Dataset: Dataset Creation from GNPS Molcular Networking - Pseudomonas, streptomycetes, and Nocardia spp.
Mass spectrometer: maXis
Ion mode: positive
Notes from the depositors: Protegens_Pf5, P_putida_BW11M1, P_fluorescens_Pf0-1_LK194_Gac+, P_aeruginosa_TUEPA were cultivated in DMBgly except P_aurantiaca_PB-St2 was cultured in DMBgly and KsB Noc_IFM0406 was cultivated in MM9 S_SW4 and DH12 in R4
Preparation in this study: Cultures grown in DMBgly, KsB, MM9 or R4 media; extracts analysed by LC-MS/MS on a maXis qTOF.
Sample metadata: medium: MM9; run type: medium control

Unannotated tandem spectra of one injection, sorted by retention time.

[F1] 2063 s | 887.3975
103.0735 (3), 126.0621 (2), 204.0877 (21), 205.0907 (3), 206.0900 (2), 229.1550 (2), 245.1280 (2), 283.0216 (6), 311.2620 (5), 313.2747 (100), 314.2776 (14), 315.2790 (3), 325.2739 (96), 326.2074 (2), 326.2794 (23), 327.2856 (4), 339.2885 (3), 383.2277 (2), 563.5076 (2), 564.1178 (2), 591.1974 (2), 887.3872 (37)

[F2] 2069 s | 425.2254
59.0494 (2), 71.0861 (2), 86.0962 (3), 111.1183 (2), 123.1163 (3), 184.1106 (2), 185.0122 (2), 185.0723 (3), 195.0568 (2), 202.1067 (3), 211.0860 (2), 213.0666 (3), 215.0898 (6), 220.1357 (2), 227.0802 (2), 248.1203 (4), 264.0826 (2), 266.1294 (100), 267.1330 (19), 280.1434 (3), 311.2987 (3), 423.1997 (2)

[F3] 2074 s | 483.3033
78.9836 (3), 79.0537 (3), 86.0964 (9), 184.1121 (4), 186.1276 (5), 196.1122 (31), 198.1278 (7), 198.1473 (3), 200.1066 (3), 212.1311 (12), 254.2122 (4), 265.1712 (4), 270.1814 (3), 281.1995 (5), 298.1768 (100), 299.1788 (14), 300.1826 (3), 321.1961 (3), 323.2375 (3), 359.2083 (3), 385.1772 (3), 410.1881 (3)

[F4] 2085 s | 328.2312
107.0855 (5), 121.1010 (5), 136.1124 (2), 150.1288 (2), 163.1487 (5), 167.0604 (5), 179.1665 (4), 185.0712 (26), 186.0748 (4), 194.0717 (2), 195.0554 (10), 196.0588 (3), 213.0659 (45), 214.0698 (8), 224.0815 (4), 262.1343 (6), 280.1449 (100), 281.1478 (31), 282.2225 (5), 326.1478 (3), 326.3784 (9), 328.2269 (6)

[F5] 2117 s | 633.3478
116.0704 (2), 183.1490 (4), 211.1438 (18), 217.1431 (3), 227.1276 (12), 229.1554 (3), 255.1599 (7), 256.1646 (2), 280.1449 (100), 281.1464 (16), 308.1396 (93), 309.1435 (30), 310.1430 (3), 326.2107 (3), 415.2328 (3), 425.2542 (3), 572.9208 (3), 590.9297 (6), 591.9296 (3), 595.3263 (3), 595.3360 (3), 631.2999 (45)

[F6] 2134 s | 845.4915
103.0749 (5), 182.1560 (4), 229.1570 (3), 233.1283 (43), 257.1665 (5), 258.1696 (3), 261.1234 (100), 262.1263 (23), 279.1333 (7), 285.1616 (5), 290.2111 (4), 299.2599 (9), 329.2233 (14), 357.2169 (17), 358.2227 (4), 376.1866 (65), 377.1896 (14), 426.2758 (3), 442.3061 (4), 470.3014 (33), 471.3038 (12), 730.4215 (4)

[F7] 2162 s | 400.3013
81.0709 (3), 84.0803 (4), 123.1181 (3), 216.1389 (8), 255.1737 (4), 257.1658 (4), 271.1827 (3), 283.2646 (6), 299.2119 (100), 300.2166 (22), 314.2211 (3), 316.2065 (3), 316.2385 (8), 317.2066 (3), 317.2420 (3), 318.2288 (2), 327.2035 (2), 333.2462 (3), 344.2325 (3), 398.2420 (13), 398.2805 (13), 400.2964 (57)

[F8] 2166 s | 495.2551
86.0956 (17), 133.0640 (11), 174.1292 (29), 177.1106 (11), 186.1505 (9), 194.1164 (9), 217.0857 (8), 220.1340 (100), 221.1363 (23), 233.0888 (8), 256.1746 (11), 280.2261 (36), 296.1869 (7), 308.9170 (9), 317.1735 (8), 325.1695 (7), 343.1806 (7), 353.2172 (7), 361.1829 (8), 377.0413 (8), 433.1878 (10), 493.2795 (24)

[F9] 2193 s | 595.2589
59.0496 (4), 83.0849 (5), 85.0640 (4), 89.0590 (8), 125.0969 (4), 217.1056 (4), 234.1458 (3), 270.0822 (3), 285.2165 (7), 292.2224 (3), 316.2256 (7), 320.2570 (5), 321.1696 (9), 322.1713 (3), 333.1602 (3), 339.1337 (3), 361.1619 (4), 437.1936 (3), 509.1807 (8), 532.1202 (4), 593.5542 (4), 595.2507 (100)

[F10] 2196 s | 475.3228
95.0860 (4), 194.1902 (3), 201.0649 (13), 209.1648 (9), 219.0779 (4), 229.0594 (12), 233.1268 (3), 234.2195 (3), 241.0958 (5), 247.0711 (22), 257.1292 (7), 267.1118 (6), 271.1071 (3), 275.1371 (3), 285.1238 (100), 286.1271 (19), 287.1060 (3), 303.1362 (17), 304.1399 (5), 359.1979 (17), 439.2825 (3), 473.3479 (5)

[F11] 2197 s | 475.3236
71.0850 (4), 195.0553 (4), 201.0660 (13), 209.1641 (11), 226.0859 (5), 227.1754 (4), 229.0610 (6), 243.1123 (10), 247.0719 (31), 257.1271 (11), 275.1396 (8), 280.1460 (4), 285.1239 (100), 286.1276 (25), 287.1332 (4), 299.1761 (6), 303.1344 (21), 319.2024 (4), 331.2057 (4), 359.1978 (21), 360.2002 (6), 473.3464 (8)

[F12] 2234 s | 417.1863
81.0692 (13), 83.0869 (15), 224.1071 (12), 224.2381 (14), 234.2235 (11), 241.1766 (14), 258.2245 (20), 261.1938 (10), 279.1800 (10), 283.2623 (21), 288.0900 (33), 289.0971 (27), 303.1166 (50), 304.0966 (42), 304.2284 (91), 305.2302 (27), 306.2449 (28), 358.1661 (39), 396.2306 (16), 414.2357 (33), 415.2389 (26), 417.1815 (100)

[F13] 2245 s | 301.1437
74.0962 (1), 298.3472 (87), 299.3506 (100)

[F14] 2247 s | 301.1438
74.0966 (5), 298.3473 (81), 299.3507 (100)

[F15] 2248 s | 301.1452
74.0964 (7), 75.0995 (1), 298.3474 (82), 299.3506 (100)

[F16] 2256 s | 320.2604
80.9472 (5), 81.0691 (7), 83.0484 (6), 84.0443 (5), 117.0543 (4), 119.0856 (8), 120.0809 (5), 173.1301 (4), 175.0956 (4), 225.0543 (14), 229.0948 (4), 232.0858 (5), 241.1795 (4), 245.0787 (4), 259.0826 (4), 265.0939 (4), 289.9367 (4), 298.1217 (5), 303.1495 (5), 303.1934 (5), 317.2273 (6), 320.2557 (100)

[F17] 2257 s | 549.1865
87.0433 (3), 95.0858 (3), 109.1015 (5), 125.0967 (3), 137.1350 (3), 149.0242 (3), 204.1049 (3), 227.0370 (3), 228.1352 (2), 271.1945 (3), 277.0682 (22), 278.0734 (5), 320.2551 (5), 360.2098 (3), 372.1368 (2), 528.4825 (3), 529.4839 (3), 546.4893 (10), 547.2516 (100), 547.3212 (2), 547.4924 (10), 549.1824 (14)

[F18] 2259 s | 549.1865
69.0687 (3), 70.0645 (5), 81.0689 (4), 95.0854 (4), 103.0756 (3), 123.1173 (3), 125.1335 (3), 129.0546 (3), 204.1067 (4), 241.1792 (2), 271.1912 (4), 277.0681 (28), 278.0697 (4), 320.2553 (4), 335.1803 (3), 389.1664 (3), 528.4781 (3), 529.4772 (4), 546.4913 (13), 547.2520 (100), 547.4888 (11), 549.1818 (13)

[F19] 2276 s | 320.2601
64.0163 (6), 72.0570 (4), 83.0880 (4), 120.0789 (6), 135.0820 (6), 163.0309 (4), 176.1436 (4), 193.1240 (4), 203.0643 (4), 211.0772 (4), 217.0580 (6), 225.0549 (13), 227.0923 (5), 247.0271 (5), 247.0909 (5), 259.2460 (4), 261.1447 (5), 273.2231 (8), 301.1437 (20), 305.1368 (5), 318.3195 (5), 320.2560 (100)

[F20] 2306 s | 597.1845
59.0487 (5), 73.0274 (3), 89.0592 (5), 97.0643 (3), 101.0598 (5), 103.0749 (3), 104.0789 (3), 115.0755 (4), 133.0861 (4), 215.1276 (3), 301.1767 (4), 304.2266 (7), 320.2571 (7), 340.3219 (6), 451.1805 (3), 533.2075 (100), 534.2106 (27), 535.2132 (6), 535.3523 (3), 595.1622 (5), 595.2532 (34), 597.1794 (98)

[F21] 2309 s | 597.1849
73.0277 (5), 89.0593 (4), 101.0603 (4), 103.0752 (6), 235.0982 (3), 283.2628 (3), 289.1559 (3), 304.2255 (9), 316.2275 (3), 320.2563 (3), 321.1687 (5), 329.2072 (3), 333.2036 (4), 340.3250 (7), 353.1354 (4), 394.1455 (3), 533.2068 (100), 534.2106 (41), 535.2156 (4), 595.1610 (8), 595.2552 (29), 597.1783 (99)

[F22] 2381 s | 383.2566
71.0849 (9), 80.9467 (4), 81.0192 (5), 83.0857 (13), 187.0128 (6), 194.1154 (100), 195.1196 (22), 195.1361 (5), 206.1551 (8), 213.0688 (11), 224.1272 (5), 238.1438 (5), 281.1346 (5), 308.1613 (4), 317.2059 (8), 320.2564 (73), 321.2614 (18), 322.0946 (4), 324.3297 (7), 343.1318 (15), 381.2261 (8), 381.2574 (7)

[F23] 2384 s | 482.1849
99.0803 (3), 123.1166 (3), 184.0868 (3), 194.1176 (4), 202.1305 (4), 211.0886 (4), 224.2040 (4), 227.2005 (3), 241.0845 (4), 244.1017 (3), 268.0921 (3), 309.1743 (3), 311.1272 (13), 318.2365 (3), 343.1090 (3), 343.1367 (5), 344.1342 (3), 393.1546 (3), 405.1688 (100), 406.1724 (29), 445.2518 (3), 479.2778 (4)

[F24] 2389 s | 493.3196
59.0611 (1), 104.1074 (12), 123.1176 (3), 184.0732 (36), 185.0794 (3), 194.1153 (3), 195.0029 (2), 220.1308 (2), 234.2268 (2), 255.1728 (3), 265.0372 (2), 268.1165 (3), 276.1959 (3), 277.1993 (1), 302.1219 (1), 311.1287 (2), 313.2735 (2), 315.1927 (2), 318.2437 (4), 320.2536 (2), 491.3987 (3), 493.3147 (100)

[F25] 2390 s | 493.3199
86.0959 (1), 87.0430 (1), 104.1067 (8), 184.0736 (29), 184.8880 (2), 185.0775 (2), 194.1160 (1), 220.1330 (2), 251.0801 (1), 268.1185 (1), 276.1945 (7), 298.2336 (1), 313.2760 (3), 318.2447 (3), 319.2437 (1), 320.2553 (3), 323.1806 (2), 343.1324 (2), 478.3295 (2), 491.4092 (2), 491.4257 (1), 493.3142 (100)

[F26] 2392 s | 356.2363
71.0848 (6), 77.0050 (6), 78.9846 (8), 85.1012 (4), 91.0548 (3), 97.1002 (6), 101.0418 (7), 115.0575 (7), 116.0531 (7), 119.0527 (9), 130.0851 (3), 133.0683 (8), 147.0852 (4), 229.9759 (3), 297.2596 (8), 315.1911 (4), 315.2708 (18), 316.2757 (6), 318.2415 (4), 320.2570 (100), 321.2592 (17), 333.2824 (11)

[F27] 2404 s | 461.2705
62.9808 (6), 72.0804 (8), 80.9493 (7), 86.0958 (7), 140.1451 (13), 186.1492 (94), 186.1721 (6), 187.1521 (15), 203.1780 (6), 242.2117 (100), 243.2137 (10), 251.1200 (6), 276.1952 (6), 317.2026 (7), 321.2386 (6), 343.2212 (6), 373.1363 (6), 391.1448 (10), 414.1589 (6), 417.2006 (6), 459.3203 (9), 459.3361 (17)

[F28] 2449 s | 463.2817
59.0475 (32), 71.0851 (41), 89.0596 (69), 105.0697 (56), 107.0863 (31), 135.0020 (33), 143.0161 (50), 194.1156 (47), 215.0365 (45), 215.1210 (44), 221.1405 (30), 247.2053 (34), 262.9248 (36), 279.0883 (29), 292.1642 (37), 348.2017 (44), 423.2004 (36), 460.3353 (62), 461.2914 (36), 461.3394 (50), 461.3887 (33), 463.2757 (100)

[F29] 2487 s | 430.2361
67.0542 (1), 83.0490 (1), 86.0954 (1), 90.9769 (2), 108.0428 (1), 123.1161 (1), 184.8904 (1), 227.1264 (1), 259.1431 (2), 311.2941 (3), 313.2753 (1), 315.1891 (1), 318.0816 (1), 327.1725 (1), 345.1683 (2), 371.1627 (1), 373.1512 (1), 394.2134 (1), 412.2205 (33), 413.2233 (7), 414.2248 (1), 430.2307 (100)

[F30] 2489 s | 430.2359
67.0547 (1), 71.0840 (1), 81.0696 (1), 95.0859 (1), 123.1178 (1), 177.1296 (1), 196.1666 (1), 231.1471 (1), 259.1439 (1), 311.2969 (3), 312.2953 (1), 315.1906 (1), 328.1605 (1), 330.1513 (1), 345.1674 (2), 361.2101 (1), 371.1675 (1), 394.2108 (1), 412.2210 (36), 413.2247 (7), 414.2260 (1), 430.2322 (100)

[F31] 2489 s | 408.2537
205.0965 (6), 207.0318 (14), 222.1237 (42), 223.0648 (34), 223.1074 (70), 224.0636 (5), 224.1112 (21), 225.0437 (26), 225.0605 (8), 288.1694 (9), 299.0598 (7), 304.1617 (4), 306.1820 (100), 307.1638 (10), 307.1847 (31), 324.1933 (33), 325.1981 (12), 326.1922 (4), 372.2327 (29), 373.2344 (12), 390.2396 (47), 391.2437 (7)

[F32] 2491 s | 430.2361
71.0885 (1), 81.0706 (1), 85.1010 (1), 90.9767 (1), 109.1004 (1), 121.0659 (1), 184.8888 (1), 195.0034 (1), 197.9912 (1), 311.2942 (5), 312.3003 (1), 316.2068 (1), 327.1544 (1), 345.1676 (2), 372.1514 (2), 394.2067 (1), 412.2210 (33), 413.2244 (9), 414.2356 (1), 430.2318 (100)

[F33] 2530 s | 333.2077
91.0539 (4), 93.0692 (5), 95.0843 (4), 109.1005 (5), 163.1140 (3), 217.0453 (4), 221.1152 (4), 227.1556 (4), 227.1980 (6), 240.2676 (6), 254.8705 (3), 255.0354 (4), 273.1871 (3), 290.1032 (4), 304.1915 (4), 309.9027 (4), 315.1546 (7), 317.1582 (4), 331.1708 (4), 331.1808 (4), 331.2098 (54), 333.2040 (100)

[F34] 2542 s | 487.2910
218.0127 (11), 248.9568 (7), 323.2558 (11), 345.2371 (18), 355.3102 (9), 356.2946 (34), 357.2986 (8), 373.3206 (45), 374.3242 (8), 387.3376 (8), 392.2703 (13), 409.2988 (45), 410.3043 (9), 411.2950 (10), 415.3344 (13), 416.3339 (8), 445.2756 (100), 446.2778 (13), 447.2715 (33), 448.2745 (11), 449.2698 (10), 451.3080 (13)

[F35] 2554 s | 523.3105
356.2968 (22), 357.2998 (15), 373.3221 (27), 374.3255 (21), 392.2724 (9), 393.2770 (8), 394.2670 (11), 409.2998 (16), 410.2997 (16), 411.2966 (18), 412.2990 (8), 415.3332 (32), 416.3360 (21), 446.2785 (27), 447.2729 (100), 448.2755 (37), 449.2710 (22), 450.2734 (9), 452.3121 (8), 489.2833 (11), 521.3096 (9), 523.3052 (26)

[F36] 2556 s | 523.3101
356.2958 (29), 357.2988 (11), 373.3220 (37), 374.3248 (17), 392.2730 (8), 393.2776 (7), 394.2708 (9), 409.2990 (15), 410.3027 (20), 411.2969 (30), 412.2971 (9), 415.3318 (27), 416.3371 (17), 446.2792 (33), 447.2731 (100), 448.2752 (38), 449.2700 (21), 452.3131 (8), 453.3061 (11), 489.2854 (11), 521.3063 (8), 523.3035 (38)

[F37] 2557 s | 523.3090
220.0131 (7), 356.2956 (30), 357.2987 (14), 373.3224 (31), 374.3246 (21), 394.2695 (11), 409.2986 (17), 410.3022 (14), 411.2960 (24), 412.2979 (9), 415.3331 (30), 416.3355 (17), 446.2786 (30), 447.2724 (100), 448.2772 (33), 449.2708 (21), 450.2757 (7), 452.3123 (8), 453.3079 (12), 489.2814 (11), 521.3111 (10), 523.3047 (46)

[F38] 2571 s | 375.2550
72.0794 (1), 83.0865 (2), 90.9773 (2), 95.0868 (2), 109.1020 (1), 143.0694 (1), 180.1396 (1), 195.0598 (2), 200.1038 (1), 226.0602 (1), 248.1044 (2), 249.1123 (8), 271.0362 (2), 273.1243 (1), 284.2673 (2), 297.2388 (2), 311.2601 (1), 317.1353 (1), 333.1819 (1), 373.1030 (1), 373.2220 (7), 375.2509 (100)

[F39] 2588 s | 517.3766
223.0637 (5), 225.0439 (6), 299.0617 (10), 356.2954 (19), 373.3223 (24), 374.3062 (6), 374.3265 (4), 387.3389 (6), 392.2721 (11), 409.2989 (27), 410.3002 (8), 411.2946 (5), 415.3329 (29), 445.2760 (73), 446.2781 (20), 447.2732 (33), 448.2786 (5), 451.3101 (11), 453.3116 (4), 487.2849 (10), 489.2840 (6), 517.3723 (100)

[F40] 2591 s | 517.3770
218.0132 (3), 355.1525 (2), 356.2957 (11), 357.1464 (3), 373.3237 (10), 374.3244 (4), 387.3353 (2), 392.2708 (5), 409.2986 (14), 410.3020 (3), 411.2952 (2), 415.3311 (12), 416.3350 (3), 428.2501 (2), 445.2743 (29), 446.2790 (10), 447.2721 (14), 451.3092 (6), 452.3130 (3), 487.2861 (7), 489.2822 (4), 517.3721 (100)

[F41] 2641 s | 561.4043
71.0849 (1), 89.0595 (1), 121.0648 (1), 133.0860 (1), 236.1615 (1), 261.2222 (1), 281.2972 (1), 305.2474 (2), 357.1473 (1), 403.2344 (1), 561.3984 (100)

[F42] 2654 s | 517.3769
356.2954 (1), 517.3719 (100)

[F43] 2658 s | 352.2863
81.0186 (100), 82.0212 (4), 85.1013 (4), 94.0265 (80), 95.0341 (21), 108.0424 (15), 109.0494 (4), 122.0574 (4), 123.0649 (6), 136.0736 (18), 150.0896 (15), 164.1050 (8), 178.1213 (5), 179.1269 (5), 180.1001 (12), 193.1436 (5), 194.1156 (16), 208.1310 (61), 209.1339 (9), 222.1471 (29), 278.2108 (6), 352.2827 (27)

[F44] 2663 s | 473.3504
89.0585 (1), 473.3461 (100)

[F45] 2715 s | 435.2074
89.0605 (7), 107.9664 (3), 123.1173 (3), 133.0855 (3), 221.1156 (2), 232.0924 (2), 239.1497 (2), 244.1687 (2), 261.1461 (2), 269.1611 (2), 297.2392 (2), 319.1534 (2), 321.2392 (2), 331.1424 (3), 341.2670 (14), 357.1479 (5), 357.2379 (2), 371.1620 (3), 375.2428 (2), 433.2596 (3), 433.2904 (18), 435.2032 (100)

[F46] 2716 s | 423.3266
71.0851 (3), 86.0960 (5), 89.0619 (3), 140.1432 (4), 192.1759 (3), 194.1904 (8), 195.1631 (3), 196.1706 (16), 238.1803 (3), 264.2328 (9), 266.2471 (4), 281.1353 (9), 297.2178 (5), 309.2519 (5), 325.2130 (5), 341.2664 (100), 342.2699 (22), 343.2728 (4), 351.2651 (4), 365.1940 (22), 421.2932 (4), 423.3231 (13)

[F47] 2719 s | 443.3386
142.9395 (1), 217.1055 (1), 301.1395 (1), 357.1455 (1), 363.2473 (1), 441.2844 (1), 441.3231 (1), 443.3348 (100)

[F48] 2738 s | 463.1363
73.0467 (14), 149.0451 (5), 207.0326 (32), 208.0335 (5), 223.0640 (69), 224.0647 (14), 225.0432 (57), 226.0442 (10), 227.0409 (6), 266.9991 (10), 281.0515 (45), 282.0520 (12), 283.0312 (4), 283.0497 (7), 285.0100 (19), 286.0099 (4), 297.0829 (6), 299.0620 (100), 300.0627 (27), 301.0599 (16), 355.0706 (10), 385.2930 (7)

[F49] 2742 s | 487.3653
367.2818 (1), 407.2746 (1), 485.1126 (8), 487.3609 (100)

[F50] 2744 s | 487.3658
367.2814 (1), 485.1130 (5), 487.3609 (100)

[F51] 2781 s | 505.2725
81.0692 (6), 83.0496 (3), 107.9670 (4), 123.1173 (3), 124.1129 (16), 136.0525 (100), 138.0498 (25), 139.0538 (3), 162.0698 (3), 164.0659 (3), 191.0279 (3), 218.1306 (14), 371.1613 (9), 429.3198 (8), 462.2735 (3), 463.2684 (7), 502.3441 (5), 502.3750 (5), 503.2745 (3), 503.3079 (21), 503.3351 (16), 503.3634 (4)

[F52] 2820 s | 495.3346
71.0848 (10), 85.1010 (6), 87.0443 (6), 101.0711 (13), 174.1286 (6), 181.0839 (6), 194.1154 (8), 197.0793 (13), 203.0671 (10), 218.1565 (6), 267.1222 (7), 285.2419 (11), 299.2592 (7), 306.2764 (8), 371.1629 (14), 452.4104 (6), 492.3332 (8), 493.2727 (7), 493.3141 (14), 493.3709 (7), 493.3845 (12), 495.3290 (100)

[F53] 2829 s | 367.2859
73.0468 (32), 83.0863 (17), 90.9773 (13), 101.0605 (16), 184.8893 (15), 203.0524 (12), 204.0573 (13), 211.1224 (20), 231.0510 (14), 242.1530 (22), 257.0652 (11), 275.0764 (23), 285.0088 (17), 294.2104 (11), 299.0603 (12), 324.3254 (11), 325.2149 (73), 326.2170 (12), 327.2283 (29), 365.1928 (26), 365.2663 (56), 367.2819 (100)

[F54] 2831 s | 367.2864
73.0463 (32), 80.9472 (22), 81.0690 (23), 105.0691 (24), 109.1012 (18), 203.0534 (23), 230.0448 (20), 231.0486 (22), 242.1522 (36), 252.1734 (24), 275.0755 (32), 285.0076 (19), 299.0597 (16), 325.2152 (67), 327.2278 (20), 343.0303 (39), 365.1099 (18), 365.1360 (32), 365.1946 (64), 365.2315 (23), 365.2668 (87), 367.2835 (100)

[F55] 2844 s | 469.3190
69.0701 (1), 71.0849 (1), 81.0696 (1), 89.0595 (1), 109.1016 (1), 194.1146 (1), 197.0804 (1), 217.0810 (1), 275.1111 (2), 302.2452 (1), 325.1985 (1), 413.3236 (1), 467.2336 (1), 467.3007 (1), 469.3144 (100)

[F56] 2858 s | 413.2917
71.0851 (1), 80.9464 (1), 89.0575 (1), 101.0589 (1), 101.0703 (1), 123.0821 (1), 189.0152 (1), 249.1447 (1), 268.1710 (1), 279.1587 (1), 285.0707 (1), 293.1772 (1), 301.1425 (3), 329.1695 (1), 343.2186 (1), 371.1615 (9), 372.1673 (4), 373.1566 (1), 411.2525 (1), 411.2735 (1), 411.3112 (2), 413.2880 (100)

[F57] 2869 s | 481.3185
71.0850 (6), 89.0603 (4), 95.0862 (5), 101.0705 (3), 107.9670 (3), 123.0412 (3), 133.0850 (4), 169.0471 (4), 212.1631 (3), 223.0609 (3), 225.0417 (3), 251.0946 (3), 283.1742 (8), 299.0615 (6), 304.2636 (3), 313.2762 (6), 355.0670 (3), 357.1457 (4), 479.2995 (4), 479.3295 (4), 479.3702 (3), 481.3132 (100)

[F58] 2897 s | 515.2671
89.0604 (6), 90.9762 (6), 94.0262 (6), 101.0606 (4), 101.0695 (6), 133.0856 (5), 197.0776 (6), 205.0881 (5), 250.1781 (8), 291.1621 (8), 293.1729 (7), 307.2624 (7), 371.1647 (7), 383.1838 (10), 462.2179 (15), 473.3248 (6), 479.3098 (7), 513.2805 (5), 513.3390 (13), 513.3671 (5), 513.3818 (4), 515.2624 (100)

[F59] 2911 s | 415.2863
69.0702 (1), 81.0696 (1), 103.0205 (1), 371.1620 (1), 413.2673 (1), 413.2865 (7), 413.3239 (100), 415.2823 (41)

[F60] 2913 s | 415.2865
207.1006 (1), 413.2646 (1), 413.2878 (3), 413.3240 (100), 415.2823 (31)

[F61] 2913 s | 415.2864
413.2877 (3), 413.3242 (100), 415.2823 (30)

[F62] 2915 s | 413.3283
301.1411 (1), 371.1621 (2), 413.3242 (100)

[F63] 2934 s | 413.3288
101.0722 (1), 217.1041 (1), 301.1421 (1), 411.3083 (1), 413.3242 (100)
